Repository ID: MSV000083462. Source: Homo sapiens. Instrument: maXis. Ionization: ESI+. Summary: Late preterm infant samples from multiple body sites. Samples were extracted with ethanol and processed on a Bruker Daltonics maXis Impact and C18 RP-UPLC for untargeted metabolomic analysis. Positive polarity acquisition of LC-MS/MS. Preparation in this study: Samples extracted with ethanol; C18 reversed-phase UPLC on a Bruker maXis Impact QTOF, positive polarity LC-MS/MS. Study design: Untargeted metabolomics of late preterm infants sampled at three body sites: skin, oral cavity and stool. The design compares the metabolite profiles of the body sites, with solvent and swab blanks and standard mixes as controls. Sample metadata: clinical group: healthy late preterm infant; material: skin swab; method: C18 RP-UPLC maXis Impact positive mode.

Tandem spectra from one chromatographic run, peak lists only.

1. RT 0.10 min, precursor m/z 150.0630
strong (>30%): 105.036
medium (5-30%): 77.040 95.050 106.049
weak (<5%): 150.064

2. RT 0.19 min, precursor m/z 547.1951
strong (>30%): 337.104
medium (5-30%): 233.078 338.108

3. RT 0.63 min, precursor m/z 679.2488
strong (>30%): 337.106 365.137
medium (5-30%): 338.108 366.139

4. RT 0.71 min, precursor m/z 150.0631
strong (>30%): 105.036
medium (5-30%): 77.042 95.050 106.046
weak (<5%): 96.054

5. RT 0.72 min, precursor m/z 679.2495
strong (>30%): 337.104 365.136
medium (5-30%): 338.108 366.140
weak (<5%): 367.144

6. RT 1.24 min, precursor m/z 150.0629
strong (>30%): 105.035
medium (5-30%): 77.040 95.048
weak (<5%): 106.035

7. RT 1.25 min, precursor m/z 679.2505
strong (>30%): 337.105 365.135
medium (5-30%): 338.107 366.139

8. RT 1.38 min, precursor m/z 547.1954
strong (>30%): 337.104
medium (5-30%): 233.079 338.107

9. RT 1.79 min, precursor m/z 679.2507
strong (>30%): 337.104 365.136
medium (5-30%): 338.108 366.136
weak (<5%): 367.141

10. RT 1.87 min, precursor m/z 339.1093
strong (>30%): 163.074 337.104
medium (5-30%): 105.035 217.040

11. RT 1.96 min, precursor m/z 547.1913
strong (>30%): 337.104
medium (5-30%): 233.079 338.107
weak (<5%): 339.111

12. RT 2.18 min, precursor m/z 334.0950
strong (>30%): 149.059
medium (5-30%): 105.034 150.063

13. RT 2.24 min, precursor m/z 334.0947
strong (>30%): 149.059
medium (5-30%): 105.035 150.063
weak (<5%): 106.037

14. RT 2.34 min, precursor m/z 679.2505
strong (>30%): 337.103 365.135
medium (5-30%): 338.106 366.137

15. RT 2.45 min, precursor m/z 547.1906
strong (>30%): 337.103
medium (5-30%): 233.077 338.107

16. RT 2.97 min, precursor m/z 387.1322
strong (>30%): 213.042 231.053 249.064
medium (5-30%): 195.032 232.058 250.067 387.130
weak (<5%): 189.042 193.040 247.025

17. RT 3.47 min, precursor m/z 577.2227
strong (>30%): 267.156 577.222
medium (5-30%): 337.104 365.136
weak (<5%): 167.070 227.162 233.083 234.083 243.074 261.041 261.108 263.123 264.127 265.141 268.162 307.151 317.062 319.109 337.162 338.107 366.136 445.183 479.165 562.200 575.207

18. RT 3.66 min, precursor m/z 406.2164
strong (>30%): 406.214
medium (5-30%): 89.061 133.084 144.073 161.064 177.110 218.101 233.073 249.057 251.082 277.092 403.203 403.710 404.209
weak (<5%): 149.059 178.115 381.695

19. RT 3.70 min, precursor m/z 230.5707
strong (>30%): 105.034 149.059 179.001 197.012 215.022
medium (5-30%): 77.040 95.050 106.038 150.063 160.990 163.027 198.015 216.023
weak (<5%): 119.002 180.005 181.038

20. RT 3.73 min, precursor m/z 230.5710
strong (>30%): 105.034 149.060 197.012 215.022
medium (5-30%): 77.040 95.050 106.038 150.063 160.991 163.027 179.001 216.026
weak (<5%): 117.002 119.002 137.013 181.038 198.013

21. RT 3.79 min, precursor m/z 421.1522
strong (>30%): 149.058 229.073 247.084
medium (5-30%): 105.034 150.063 211.062 211.096 217.073 230.074 248.088 421.153
weak (<5%): 197.008 215.024 233.075 267.055 285.066 301.091

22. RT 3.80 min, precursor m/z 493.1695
strong (>30%): 301.095 319.105
medium (5-30%): 151.038 197.010 215.023 257.106 267.055 281.137 283.083 283.151 284.091 285.061 302.096 303.031
weak (<5%): 153.058 181.046 185.078 233.077 249.042 265.071 267.118 267.158 273.102 275.115 281.173 313.089 319.067 493.174

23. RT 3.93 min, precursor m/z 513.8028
strong (>30%): 89.060 133.086 305.133
medium (5-30%): 127.038 135.116 144.077 166.089 177.110 178.122 211.167 215.019 303.114 306.156 491.252

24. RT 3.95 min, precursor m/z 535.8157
strong (>30%): 89.060 133.085 144.076 177.111 221.138 337.106 533.282
medium (5-30%): 102.068 124.080 131.068 134.087 149.061 166.089 175.096 240.112 277.100 317.084 325.122 347.161 534.282

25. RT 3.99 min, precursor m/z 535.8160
strong (>30%): 89.061 102.067 133.086 144.078 177.111 337.100 533.290
medium (5-30%): 111.075 124.083 221.136 243.093 261.101 323.183 325.127 325.164 347.175

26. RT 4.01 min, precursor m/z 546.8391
strong (>30%): 337.103
medium (5-30%): 133.085 233.077 338.107
weak (<5%): 339.112

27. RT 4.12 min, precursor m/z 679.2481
strong (>30%): 337.104 365.136
medium (5-30%): 338.105 365.189 366.139
weak (<5%): 181.048 367.139

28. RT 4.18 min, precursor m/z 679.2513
strong (>30%): 337.103 365.135
medium (5-30%): 338.111 365.192 366.137
weak (<5%): 133.086 177.116 337.198 363.179 367.139 367.217

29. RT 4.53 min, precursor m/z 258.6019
strong (>30%): 105.034 163.075 197.012 215.022
medium (5-30%): 95.050 106.038 160.991 164.078 179.001
weak (<5%): 198.016 216.027

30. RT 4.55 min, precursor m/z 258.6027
strong (>30%): 105.034 163.075 215.022
medium (5-30%): 106.037 160.990 179.001 197.011
weak (<5%): 95.048 133.018 164.079 198.014 216.025

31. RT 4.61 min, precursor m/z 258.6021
strong (>30%): 105.034 163.075 197.011 215.022
medium (5-30%): 95.050 106.037 160.990 179.002 191.059 216.025 233.032
weak (<5%): 164.079 173.048 180.004 198.015

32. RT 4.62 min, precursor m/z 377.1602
strong (>30%): 197.012 215.022 258.100 295.085 313.095
medium (5-30%): 105.034 145.070 160.990 179.002 191.059 197.083 206.086 209.069 233.033 259.104 277.075 296.088
weak (<5%): 149.062 154.077 166.057 173.046 198.015 207.054 216.026 255.053 314.099

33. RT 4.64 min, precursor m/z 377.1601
strong (>30%): 197.009 215.023 258.100 295.084 313.094
medium (5-30%): 105.033 123.082 136.069 145.068 149.062 157.053 160.993 179.002 183.111 191.061 197.082 206.087 207.050 209.069 214.986 237.046 255.053 277.075 296.094 319.051 375.177
weak (<5%): 119.085

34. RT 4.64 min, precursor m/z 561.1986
strong (>30%): 215.022 295.085 313.094 323.079 341.090
medium (5-30%): 179.003 197.011 233.034 255.051 261.108 262.113 296.087 314.098 321.164 324.085 342.091
weak (<5%): 125.095 163.070 258.099 320.184 321.131 321.201 323.149 323.181 325.082 515.194 516.203 559.274

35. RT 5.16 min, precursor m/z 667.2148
strong (>30%): 337.105 353.099
medium (5-30%): 338.110 351.214 354.102
weak (<5%): 351.182 353.227 355.111 622.031 665.416

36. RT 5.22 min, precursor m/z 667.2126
strong (>30%): 337.104 353.099
medium (5-30%): 335.218 338.108 354.101
weak (<5%): 335.180 339.111 355.105

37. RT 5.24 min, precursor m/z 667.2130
strong (>30%): 337.104 353.099
medium (5-30%): 335.218 338.108 354.103 549.224 609.250 610.250
weak (<5%): 169.101 227.140 335.188 336.221 337.195 339.106 351.178 351.217 353.229 455.198 489.205 622.025 665.400

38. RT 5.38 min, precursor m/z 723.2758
strong (>30%): 409.161
medium (5-30%): 335.219 337.104 410.166 411.169

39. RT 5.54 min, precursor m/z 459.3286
strong (>30%): 459.328
medium (5-30%): 457.313
weak (<5%): 105.036 197.011 215.063 280.263 457.257

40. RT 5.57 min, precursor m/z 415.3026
strong (>30%): 415.302
medium (5-30%): 389.221 413.241 413.293
weak (<5%): 385.173

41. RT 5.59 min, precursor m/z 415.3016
strong (>30%): 415.301
medium (5-30%): 413.292
weak (<5%): 229.135 371.212 413.228

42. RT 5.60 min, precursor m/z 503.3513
strong (>30%): 503.354
medium (5-30%): 501.298 501.332
weak (<5%): 109.104 125.059 261.109

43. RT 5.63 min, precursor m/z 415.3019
strong (>30%): 415.302
medium (5-30%): 149.057 353.202 413.236 413.289
weak (<5%): 105.032 215.023 359.210

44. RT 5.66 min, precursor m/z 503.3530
strong (>30%): 503.354
medium (5-30%): 501.289 501.329
weak (<5%): 105.033 109.105 125.097 149.061 261.105 291.164 397.008

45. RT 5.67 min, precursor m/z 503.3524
strong (>30%): 503.353
medium (5-30%): 261.108 501.290 501.335
weak (<5%): 105.039 133.090 149.058 215.024 233.077 262.114 501.242

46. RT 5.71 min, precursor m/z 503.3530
strong (>30%): 503.355
medium (5-30%): 317.170 501.276 501.338
weak (<5%): 141.092 262.111 267.161 277.213 345.202 399.145 435.182 501.241

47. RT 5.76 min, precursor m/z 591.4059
strong (>30%): 591.406
medium (5-30%): 125.096 189.110 227.126 245.134 337.106 351.212 387.238 589.333 589.392
weak (<5%): 149.059 171.099 263.080 277.184 279.159 285.062 337.235 351.191 353.195 371.208 377.191 383.174 385.189 399.246 401.228 413.339 439.225 557.334

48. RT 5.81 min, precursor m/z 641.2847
strong (>30%): 227.127 453.178 471.191 641.284
medium (5-30%): 228.133 245.071 263.080 301.097 337.105 415.166 454.185 472.195 639.333
weak (<5%): 171.099 189.115 227.063 245.133 285.102 325.199 331.187 337.236 397.146 398.158 451.232 455.184 455.234 473.194 639.404

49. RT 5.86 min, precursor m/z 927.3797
strong (>30%): 927.378
medium (5-30%): 807.338 867.355 868.362
weak (<5%): 247.147 305.186 365.212 366.214 425.233 426.235 567.263 611.269 611.306 613.291 641.294 687.304 747.326 808.339 869.357 870.383

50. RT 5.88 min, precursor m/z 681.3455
strong (>30%): 337.104 365.135 679.460
medium (5-30%): 338.108 366.139 367.148 367.210 679.328 681.346
weak (<5%): 321.200 335.221 337.233 369.177 381.132 385.170 437.208 493.245

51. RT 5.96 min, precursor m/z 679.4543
strong (>30%): 337.105 365.136
medium (5-30%): 338.108 366.139 367.208 679.457
weak (<5%): 365.232 367.145 677.439
